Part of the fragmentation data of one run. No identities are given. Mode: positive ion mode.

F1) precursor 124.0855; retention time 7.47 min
124.0387 10
124.0861 100

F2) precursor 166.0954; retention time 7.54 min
80.9459 21
124.0814 24
166.0958 100

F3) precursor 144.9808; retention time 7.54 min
85.0371 15
103.9596 7
115.9620 7
121.9659 100
121.9998 3
123.9622 8
131.9655 14
144.9788 83

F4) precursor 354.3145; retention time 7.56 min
95.0303 16
113.0793 10
114.0823 23
148.0911 16
169.1897 15
189.1154 10
217.0784 18
230.1473 12
250.1572 15
251.2534 11
295.2816 15
331.3016 100
332.3013 21
354.3117 66

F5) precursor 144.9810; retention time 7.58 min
103.9532 10
121.9645 41
144.9806 100

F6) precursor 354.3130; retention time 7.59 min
85.0470 15
210.0495 11
217.0766 16
230.1374 33
270.9260 13
288.0412 13
295.9388 14
313.2012 15
313.2858 31
314.2828 11
331.2163 20
331.3004 91
332.3158 21
354.3159 100

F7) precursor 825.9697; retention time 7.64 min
228.8822 25
262.9556 15
263.8979 21
299.2082 20
299.9374 13
358.8824 14
361.9970 14
471.9045 16
581.9346 38
583.9352 17
693.9506 17
740.4597 18
823.5401 21
825.9625 100

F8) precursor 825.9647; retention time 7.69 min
233.0927 32
243.9051 18
252.8462 12
337.9133 19
357.9127 19
445.2416 19
476.8999 12
583.9487 16
694.8756 14
694.9531 14
747.0317 21
822.0167 13
823.5013 15
825.9639 100

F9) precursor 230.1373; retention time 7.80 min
214.1324 12
230.1345 100

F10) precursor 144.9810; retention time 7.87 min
103.9545 16
121.9381 6
121.9654 99
121.9912 6
123.9603 8
131.9437 10
131.9608 18
144.9806 100

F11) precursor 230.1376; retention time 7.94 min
229.1392 19
230.0826 12
230.1411 100
230.2476 4

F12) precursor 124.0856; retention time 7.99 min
123.0825 10
123.1125 3
124.0261 9
124.0864 100

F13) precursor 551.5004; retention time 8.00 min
111.1154 5
179.1523 8
298.3472 8
306.9585 7
389.1328 6
428.3866 6
434.9608 4
534.8277 10
549.3585 5
551.5009 100

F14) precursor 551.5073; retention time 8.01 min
97.0980 12
118.9581 7
123.1116 10
137.1309 7
166.0285 9
177.1239 6
225.9347 7
353.2603 7
379.2079 6
494.0077 6
513.9722 5
538.0130 7
545.9513 6
551.5041 100

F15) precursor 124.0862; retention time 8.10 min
106.0744 7
121.1407 3
124.0837 100

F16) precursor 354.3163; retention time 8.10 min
129.0678 18
149.0950 15
162.8976 23
236.1356 23
277.2110 10
313.2871 57
315.2823 12
331.2662 14
331.2976 100
332.2968 10
333.2844 13
334.3126 13
349.3164 25
354.3116 69

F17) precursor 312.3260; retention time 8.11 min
214.0923 31
270.2386 60
270.2785 100
310.2615 81

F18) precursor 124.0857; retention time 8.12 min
123.9606 14
124.0407 3
124.0858 100
124.3214 4
124.4076 3

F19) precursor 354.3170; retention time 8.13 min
98.0429 25
130.0707 14
132.0976 20
147.0920 35
230.1369 10
275.2377 12
278.2488 9
295.7576 8
310.3072 11
313.2855 35
331.2980 74
332.2977 18
349.2959 11
354.3169 100

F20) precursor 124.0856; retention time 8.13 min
123.0949 9
123.9662 5
124.0333 8
124.0856 100

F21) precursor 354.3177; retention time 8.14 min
108.0523 19
131.0909 31
153.0953 21
161.0997 23
172.0855 19
209.0701 16
216.9257 16
234.1968 16
293.0939 19
314.2908 30
331.3018 93
332.2696 15
332.3086 69
354.3150 100

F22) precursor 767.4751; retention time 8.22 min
198.9723 53
199.9767 8
215.0894 9
216.9879 10
355.1798 8
421.2520 8
475.2043 9
497.2220 8
503.2635 12
579.5208 7
580.5228 10
593.5612 13
594.5436 12
767.4698 100

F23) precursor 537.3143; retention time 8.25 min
80.9481 10
158.9673 10
200.9515 10
225.0556 7
282.2837 18
290.0741 11
299.0387 8
301.3036 10
324.9011 8
365.1285 8
451.3133 6
517.3231 7
537.3116 100

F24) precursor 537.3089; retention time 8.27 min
176.1879 16
315.2865 15
319.2764 14
347.0291 6
498.2739 16
499.2905 11
534.4725 10
537.3152 100

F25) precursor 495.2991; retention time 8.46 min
197.0695 59
284.8261 23
378.8087 49
382.8050 60
433.9844 33
489.9381 22
493.2360 58
493.3094 100

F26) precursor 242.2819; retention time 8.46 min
175.9979 100
226.7386 42
227.9739 14

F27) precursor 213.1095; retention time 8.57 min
213.0675 17
213.1106 100

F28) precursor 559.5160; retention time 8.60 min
157.0935 16
233.1691 12
263.1467 10
361.0832 11
402.3547 10
427.1914 13
430.8207 4
557.2272 8
557.3967 6
557.4444 4
559.5215 100

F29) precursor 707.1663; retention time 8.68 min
95.0794 12
101.0938 17
167.0573 12
203.1261 12
223.0656 15
265.0250 18
284.0321 12
373.0795 13
399.1047 25
418.0670 13
430.0909 10
438.1886 12
704.1384 10
707.1618 100

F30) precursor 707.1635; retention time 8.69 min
87.0445 11
117.0919 11
175.1287 30
209.0103 13
224.1728 14
282.9473 12
309.1476 12
443.2501 12
446.1080 12
447.1118 11
551.5010 16
562.3612 12
643.4240 11
707.1635 100

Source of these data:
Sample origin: Staphylococcus aureus
Instrument: maXis
Preparation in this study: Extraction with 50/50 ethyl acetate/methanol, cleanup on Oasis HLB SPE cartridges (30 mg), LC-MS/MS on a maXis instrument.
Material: bacterial isolate extract
Clinical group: atopic dermatitis
Extract: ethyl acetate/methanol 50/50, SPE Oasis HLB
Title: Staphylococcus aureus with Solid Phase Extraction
